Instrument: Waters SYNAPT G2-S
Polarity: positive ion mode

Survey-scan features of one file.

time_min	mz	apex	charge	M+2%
14.06	696.673	7.4e2	-	-
14.06	169.139	6.7e2	-	-
14.06	179.088	5.0e2	-	-
14.10	144.976	8.8e2	-	-
14.10	931.796	8.6e2	-	-
14.10	551.517	7.3e2	-	-
14.10	150.081	5.8e2	-	-
14.15	796.645	2.6e3	1	19
14.15	217.116	1.0e3	-	-
14.15	188.088	1.0e3	-	-
14.15	846.684	6.5e2	-	-
14.15	170.090	5.7e2	-	-
14.15	221.148	5.1e2	-	-
14.19	666.663	1.6e3	-	-
14.19	95.053	8.2e2	-	-
14.19	164.076	6.1e2	-	-
14.19	717.531	6.0e2	1	-
14.22	200.141	8.3e2	-	-
14.22	635.506	8.0e2	2	-
14.22	624.490	5.7e2	-	-
14.25	173.076	6.8e2	-	-
14.25	584.490	5.7e2	-	-
14.25	83.053	5.1e2	-	-
14.28	947.772	1.5e3	1	-
14.28	691.515	1.3e3	1	-
14.28	733.566	8.7e2	1	43
14.28	540.459	8.0e2	-	-
14.28	931.801	6.1e2	1	-
14.28	228.265	5.3e2	-	-
14.30	705.530	1.3e3	1	31
14.30	719.547	1.1e3	1	-
14.30	747.579	8.4e2	-	-
14.30	435.376	7.3e2	-	-
14.30	451.179	5.9e2	-	-
14.30	217.102	5.6e2	-	-
14.36	391.346	1.4e3	-	-
14.36	413.330	8.3e2	-	-
14.36	550.647	6.3e2	-	-
14.36	677.498	6.3e2	1	-
14.36	90.969	5.0e2	-	-
